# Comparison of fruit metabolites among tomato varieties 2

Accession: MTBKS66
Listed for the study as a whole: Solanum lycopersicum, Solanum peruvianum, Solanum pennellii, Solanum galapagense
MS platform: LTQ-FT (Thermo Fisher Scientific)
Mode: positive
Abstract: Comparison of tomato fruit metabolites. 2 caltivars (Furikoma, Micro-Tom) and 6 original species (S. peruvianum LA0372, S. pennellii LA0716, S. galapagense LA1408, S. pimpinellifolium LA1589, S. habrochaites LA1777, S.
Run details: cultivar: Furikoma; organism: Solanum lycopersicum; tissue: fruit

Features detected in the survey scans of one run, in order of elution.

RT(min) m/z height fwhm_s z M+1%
15.85 546.278 5.5e3 13 - -
15.89 382.029 1.2e4 64 - -
15.93 1118.720 2.2e4 129 - -
15.93 1123.676 1.0e4 117 - -
15.93 380.042 6.2e3 103 - -
15.96 142.098 3.6e4 8 - -
15.96 309.998 1.3e4 185 - -
16.00 308.000 9.3e3 15 - -
16.00 1102.665 5.6e3 19 - -
16.03 607.264 8.0e3 23 - -
16.03 236.114 5.7e3 74 - -
16.07 142.097 3.5e4 10 - -
16.10 382.029 1.2e4 25 - -
16.10 810.843 4.3e3 21 - -
16.13 610.302 4.7e3 31 - -
16.13 818.389 4.5e3 23 - -
16.17 469.353 2.5e4 190 - -
16.17 198.185 1.8e4 63 - -
16.17 1124.679 6.5e3 44 - -
16.17 609.310 3.6e3 19 - -
16.21 142.098 3.5e4 8 - -
16.21 249.206 3.1e4 17 - -
16.21 818.411 1.7e4 145 1 52
16.21 834.406 7.4e3 45 - -
16.24 810.932 1.2e4 25 - -
16.24 199.029 9.9e3 30 - -
16.24 143.060 4.7e3 27 - -
16.27 1120.726 6.3e3 8 - -
16.31 239.212 1.1e4 74 - -
16.34 379.042 6.6e3 49 - -
16.38 1335.137 2.0e4 12 - -
16.41 271.188 4.8e3 29 - -
16.44 205.094 2.9e4 6 - -
16.44 205.095 2.4e4 10 - -
16.44 205.092 9.8e3 12 - -
16.50 249.206 2.9e4 42 - -
16.50 380.041 5.7e3 39 - -
16.61 143.118 1.1e4 43 - -
16.64 207.159 1.2e4 60 - -
16.67 308.000 1.5e4 137 - -
16.67 545.944 9.4e3 12 - -
16.67 609.310 4.6e3 50 - -
16.71 236.185 4.7e3 10 - -
16.74 199.029 8.6e3 10 - -
16.74 1146.749 6.6e3 14 - -
16.78 309.998 1.4e4 64 - -
16.78 325.092 1.3e4 25 - -
16.88 199.029 9.2e3 17 - -
16.88 217.040 7.9e3 27 - -
16.88 1102.667 7.5e3 36 - -
16.91 143.118 9.3e3 23 - -
16.91 553.261 3.9e3 19 - -
16.95 381.035 1.9e4 84 - -
16.95 377.045 5.0e3 23 - -
16.98 811.436 6.1e3 70 - -
16.98 810.949 5.8e3 29 - -
16.98 610.302 4.9e3 8 - -
17.02 198.185 1.6e4 19 - -
17.02 324.207 9.6e3 39 - -
17.09 351.201 1.1e4 11 - -
17.09 607.264 7.1e3 23 - -
17.09 811.379 6.6e3 42 - -
17.09 379.032 4.7e3 25 - -
17.12 551.351 9.5e3 50 - -
17.12 236.114 6.6e3 48 - -
17.16 469.347 4.3e3 17 - -
17.20 391.284 1.1e4 88 - -
17.23 266.232 2.8e4 32 - -
17.23 541.281 1.6e4 54 - -
17.23 252.217 1.2e4 43 - -
17.27 143.118 1.3e4 16 - -
17.27 1147.753 5.7e3 16 - -
17.30 810.875 1.1e4 84 - -
17.30 541.274 8.5e3 32 - -
17.34 378.038 2.9e4 194 - -
17.34 267.236 5.0e3 37 - -
17.37 249.206 2.9e4 32 - -
17.37 540.604 8.5e3 54 - -
17.40 198.185 1.7e4 16 - -
17.40 610.211 1.1e4 41 - -
17.44 609.240 5.0e3 14 - -
17.47 406.164 3.1e4 10 - -
17.50 235.182 2.6e4 14 - -
17.50 973.462 1.8e4 10 - -
17.50 1123.676 1.4e4 153 - -
17.53 377.108 1.1e4 8 - -
17.53 195.088 1.0e4 14 - -
17.60 324.207 1.1e4 47 - -
17.64 239.212 1.7e4 23 - -
17.64 295.102 1.6e4 11 - -
17.64 382.029 1.3e4 72 - -
17.64 207.159 1.2e4 29 - -
17.71 266.232 2.7e4 37 - -
17.71 378.038 2.4e4 10 - -
17.74 376.042 3.0e4 29 - -
17.74 143.118 1.3e4 26 - -
17.74 610.302 5.3e3 15 - -
17.78 199.029 1.1e4 39 - -
17.78 143.101 5.6e3 19 - -
17.85 377.046 6.7e3 21 - -
17.88 810.934 1.1e4 26 - -
17.91 551.853 8.7e3 29 - -
17.99 553.261 7.5e3 11 - -
17.99 378.046 6.2e3 43 - -
17.99 376.049 4.5e3 21 - -
18.02 195.088 1.2e4 34 - -
18.02 811.436 7.7e3 67 - -
18.02 609.309 4.8e3 26 - -
18.06 378.038 2.9e4 58 1 21
18.06 239.212 1.4e4 34 - -
18.06 810.879 1.1e4 17 2 59
18.10 199.029 1.1e4 37 - -
18.10 236.114 7.2e3 67 - -
18.13 1495.783 8.2e3 17 - -
18.13 470.357 7.9e3 73 - -
18.17 1120.729 8.4e3 34 - -
18.20 381.035 2.1e4 49 - -
18.20 810.873 1.0e4 15 - -
18.24 195.088 9.2e3 19 - -
18.27 540.604 1.2e4 19 - -
18.27 1140.656 5.8e3 9 - -
18.27 540.938 5.7e3 15 - -
18.31 1146.752 9.0e3 26 - -
18.31 625.275 5.6e3 17 - -
18.34 294.264 1.6e4 47 - -
18.34 810.374 1.1e4 21 - -
18.42 249.206 3.3e4 43 - -
18.42 834.407 6.1e3 24 - -
18.45 551.352 9.9e3 11 - -
18.48 376.042 2.6e4 13 - -
18.52 266.233 2.9e4 47 - -
18.52 380.042 6.8e3 83 - -
18.56 198.185 1.5e4 52 - -
18.56 1124.679 9.4e3 97 - -
18.56 541.616 6.9e3 11 - -
18.60 239.212 1.1e4 11 - -
18.60 236.182 4.4e3 30 - -
18.63 469.354 2.4e4 109 - -
18.63 1139.650 1.0e4 51 - -
18.67 609.240 4.3e3 30 - -
18.71 324.207 1.2e4 69 - -
18.71 223.384 5.9e3 19 - -
18.74 1118.721 2.7e4 151 - -
18.74 810.373 1.2e4 21 2 76
18.82 224.186 1.6e4 13 - -
18.82 625.274 5.8e3 13 - -
18.85 1102.667 6.9e3 19 - -
18.85 612.208 5.8e3 24 - -
18.88 1119.724 1.8e4 91 1 51
18.88 143.118 1.2e4 65 - -
18.92 198.185 1.6e4 36 - -
18.95 249.206 3.1e4 30 - -
18.95 541.281 1.7e4 58 - -
18.95 207.159 1.5e4 64 - -
18.95 382.029 1.4e4 65 - -
18.99 195.088 1.1e4 45 - -
19.03 210.170 6.3e3 9 - -
19.06 266.233 2.7e4 13 - -
19.06 378.039 2.6e4 6 - -
19.09 199.029 1.1e4 15 - -
19.16 810.375 1.1e4 20 2 91
19.16 469.347 5.4e3 15 - -
19.16 810.950 4.8e3 21 - -
19.20 235.183 2.7e4 11 - -
19.24 308.001 1.3e4 70 - -
19.24 382.029 1.1e4 15 - -
19.24 540.604 9.4e3 87 - -
19.31 249.206 2.5e4 11 - -
19.35 812.422 1.2e4 64 - -
19.35 1118.686 5.7e3 18 - -
19.39 540.939 8.9e3 30 - -
19.39 1101.661 6.8e3 34 - -
19.42 266.233 3.6e4 74 - -
19.42 207.159 1.5e4 24 - -
19.46 249.206 3.1e4 49 - -
19.46 239.212 1.6e4 72 - -
19.46 309.998 1.5e4 138 - -
19.46 217.040 6.1e3 17 - -
19.49 224.186 1.8e4 57 - -
19.52 569.789 2.9e4 12 2 62
19.52 670.793 2.7e4 8 - -
19.52 646.802 1.7e4 8 - -
19.55 295.103 3.1e4 10 - -
19.55 939.952 2.4e4 8 2 157
19.55 457.150 2.3e4 10 - -
19.55 652.395 2.1e4 8 - -
19.55 977.523 2.0e4 14 - -
19.55 236.178 6.9e3 14 - -
19.55 810.840 6.2e3 12 - -
19.58 1270.657 1.5e4 12 - -
19.62 198.185 1.7e4 21 - -
19.65 235.183 2.5e4 9 - -
19.65 1271.953 1.8e4 12 - -
19.65 143.118 1.3e4 64 - -
19.73 266.233 3.2e4 13 - -
19.73 207.159 9.2e3 13 - -
19.73 541.275 8.0e3 13 - -
19.77 456.187 3.1e4 11 - -
19.77 198.185 1.4e4 9 - -
19.77 1103.703 1.2e4 15 - -
19.77 217.040 7.2e3 24 - -
19.77 1118.686 6.4e3 24 - -
19.80 619.209 1.5e4 18 - -
19.80 195.088 1.3e4 26 - -
19.84 609.240 5.0e3 22 - -
19.88 1124.681 1.2e4 19 - -
19.91 469.347 6.1e3 52 - -
19.95 199.029 1.2e4 89 - -
19.95 324.207 1.0e4 15 - -
19.98 534.269 1.8e4 6 - -
19.98 382.029 1.5e4 79 - -
20.05 239.212 1.3e4 25 - -
20.05 810.376 1.2e4 120 - -
20.05 235.176 6.8e3 27 - -
20.15 534.291 3.0e4 10 - -
20.19 252.217 7.0e3 16 - -
20.22 610.273 2.8e4 534 - -
20.22 308.001 1.1e4 85 - -
20.22 236.114 6.4e3 21 - -
20.26 347.170 2.5e4 6 - -
20.26 1119.725 2.0e4 185 - -
20.29 378.039 2.6e4 17 - -
20.33 541.614 5.9e3 30 - -
20.33 810.947 4.4e3 19 - -
20.36 1101.660 1.0e4 32 1 68
20.43 207.159 1.2e4 59 - -
20.43 609.243 4.6e3 17 - -
20.51 377.034 5.0e3 24 - -
20.51 541.273 4.7e3 17 - -
20.54 818.913 1.5e4 53 - -
20.54 540.604 1.2e4 42 - -
20.54 457.154 6.9e3 11 - -
20.61 195.088 1.1e4 69 - -
20.61 252.217 9.4e3 17 - -
20.61 545.944 8.2e3 45 - -
20.61 470.356 4.6e3 21 - -
20.65 1118.686 8.4e3 47 - -
20.68 266.232 3.5e4 28 - -
20.68 563.293 3.2e4 9 - -
20.68 811.379 4.3e3 15 - -
20.72 378.038 2.7e4 26 - -
20.72 294.264 1.2e4 73 - -
20.72 611.217 4.7e3 21 - -
20.79 198.185 1.7e4 47 - -
20.86 609.239 5.0e3 45 - -
20.86 811.436 3.8e3 9 - -
20.90 217.040 9.0e3 9 - -
20.90 250.209 5.2e3 23 - -
20.93 236.114 7.9e3 39 - -
21.00 376.042 2.6e4 10 - -
21.00 224.186 1.6e4 39 - -
21.04 207.159 1.4e4 21 - -
21.07 842.335 1.7e4 15 - -
21.11 143.118 1.1e4 52 - -
21.14 266.232 3.4e4 50 - -
21.14 382.029 1.2e4 54 - -
21.14 810.447 6.9e3 98 - -
21.18 541.281 2.6e4 83 - -
21.18 380.036 7.6e3 22 - -
21.18 236.178 4.3e3 26 - -
21.22 378.027 1.4e4 20 - -
21.25 309.998 1.4e4 178 - -
21.33 249.206 3.2e4 129 - -
21.33 541.281 2.3e4 59 - -
21.33 199.029 1.2e4 18 - -
21.40 810.933 9.9e3 37 - -
21.40 834.407 9.0e3 65 - -
21.40 1101.661 8.3e3 20 - -
21.44 324.207 1.0e4 146 - -
21.44 612.208 9.9e3 74 - -
21.44 217.040 7.6e3 35 - -
21.48 607.264 7.5e3 35 - -
21.48 470.357 7.3e3 20 - -
21.48 625.275 6.5e3 70 - -
21.48 811.376 5.2e3 24 - -
21.51 1048.531 9.9e3 13 - -
21.51 1118.685 5.4e3 27 - -
21.55 517.134 2.1e4 9 - -
21.55 546.278 8.1e3 39 - -
21.58 198.185 1.6e4 41 - -
21.62 252.217 9.1e3 44 - -
21.62 609.310 4.0e3 15 - -
21.66 810.874 1.0e4 29 - -
21.66 195.088 9.3e3 35 - -
21.66 376.048 8.1e3 24 - -
21.70 541.615 7.2e3 74 - -
21.73 1102.664 7.5e3 37 - -
21.81 1495.798 8.8e3 16 - -
21.81 1120.728 8.0e3 75 - -
21.81 811.370 5.5e3 28 - -
21.88 207.159 1.2e4 54 - -
21.92 1118.721 3.0e4 223 - -
21.92 469.353 2.4e4 74 - -
21.92 811.436 5.6e3 24 - -
21.99 1118.686 7.7e3 35 - -
22.02 249.203 4.7e3 30 - -
22.06 266.232 3.1e4 28 - -
22.06 1139.652 9.9e3 50 - -
22.10 249.206 2.9e4 27 - -
22.10 143.101 5.7e3 18 - -
22.13 1101.730 3.5e3 20 - -
22.17 381.035 2.0e4 215 - -
22.17 199.029 9.6e3 47 - -
22.17 607.264 7.4e3 17 - -
22.20 540.604 1.2e4 67 - -
22.23 266.232 3.1e4 12 1 26
22.23 271.188 6.5e3 8 - -
22.26 578.396 3.2e4 7 - -
22.26 198.185 2.0e4 44 - -
22.26 239.212 1.5e4 174 - -
22.26 551.853 7.6e3 12 - -
22.29 391.284 1.2e4 24 - -
22.33 470.356 7.7e3 38 - -
22.36 541.281 2.2e4 12 - -
22.36 551.351 1.2e4 144 - -
22.36 541.616 7.8e3 12 - -
22.36 217.040 7.5e3 51 - -
22.36 376.023 4.2e3 18 - -
22.39 376.042 2.8e4 32 - -
22.39 777.555 2.0e4 8 - -
22.43 785.962 2.5e4 8 - -
22.43 971.442 2.1e4 10 - -
22.43 269.810 1.0e4 8 - -
22.43 765.133 8.2e3 8 - -
22.43 250.209 5.8e3 12 - -
22.46 765.535 3.4e4 10 - -
22.46 810.376 1.5e4 90 - -
22.46 539.617 1.3e4 12 - -
22.46 359.746 9.4e3 14 - -
22.46 609.240 6.9e3 21 - -
22.49 743.134 3.2e4 8 - -
22.49 742.733 2.7e4 8 - -
22.49 742.934 2.3e4 8 - -
22.49 540.939 9.6e3 31 - -
22.49 195.088 9.5e3 60 - -
22.52 607.264 7.0e3 23 - -
22.52 834.409 5.7e3 26 - -
22.56 382.029 1.3e4 47 - -
22.60 266.233 3.4e4 27 - -
22.60 541.281 2.6e4 39 - -
22.60 198.185 1.6e4 16 - -
22.66 517.134 2.8e4 8 - -
22.66 324.207 9.4e3 17 - -
22.74 308.001 1.3e4 80 - -
22.74 612.208 5.6e3 21 - -
22.81 249.206 3.1e4 26 - -
22.81 810.877 1.2e4 58 - -
22.81 382.029 1.2e4 34 - -
22.81 1118.684 5.3e3 30 - -
22.84 469.354 2.2e4 60 - -
22.84 309.998 1.4e4 67 - -
22.84 199.029 1.1e4 36 - -
22.87 551.351 1.3e4 12 - -
22.87 324.207 8.8e3 14 - -
22.87 810.345 5.4e3 14 - -
22.91 1120.726 8.0e3 29 - -
22.94 266.232 3.3e4 8 - -
22.94 198.185 1.7e4 50 - -
22.94 1123.676 1.4e4 187 - -
22.94 143.118 1.3e4 16 - -
22.94 142.098 7.9e3 18 - -
22.97 1140.655 8.5e3 29 - -
22.97 810.445 5.1e3 20 - -
23.01 224.186 1.3e4 51 - -
23.11 545.944 9.5e3 8 - -
23.11 1101.662 8.6e3 84 1 76
23.11 469.347 4.2e3 29 - -
23.14 207.159 1.0e4 30 - -
23.14 607.264 5.9e3 20 - -
23.20 1456.980 2.9e4 11 3 233
23.23 249.206 2.9e4 11 - -
23.26 1457.577 3.0e4 7 - -
23.26 1457.243 2.9e4 7 - -
23.26 539.611 2.0e4 12 - -
23.26 359.747 2.0e4 16 - -
23.26 1093.366 1.9e4 7 - -
23.26 1457.912 1.9e4 7 - -
23.26 359.743 1.7e4 16 - -
23.26 269.809 1.4e4 14 - -
23.26 269.812 1.3e4 16 - -
23.29 143.118 1.3e4 19 - -
23.35 224.186 1.7e4 86 - -
23.35 199.029 1.3e4 27 - -
23.38 266.233 2.8e4 12 - -
23.38 235.175 8.5e3 23 - -
23.41 249.206 3.0e4 40 - -
23.41 1476.002 1.7e4 7 3 173
23.44 378.040 2.9e4 11 - -
23.44 1277.069 1.5e4 7 - -
23.47 143.118 1.1e4 46 - -
23.49 457.201 2.4e4 11 - -
23.49 457.214 8.3e3 9 - -
23.52 376.042 2.9e4 16 - -
23.52 474.234 1.8e4 11 - -
23.56 198.185 1.5e4 17 - -
23.56 382.029 1.3e4 23 - -
23.59 1163.783 2.8e4 8 - -
23.59 1164.534 2.4e4 8 - -
23.59 987.387 2.2e4 11 - -
23.62 469.354 1.8e4 19 - -
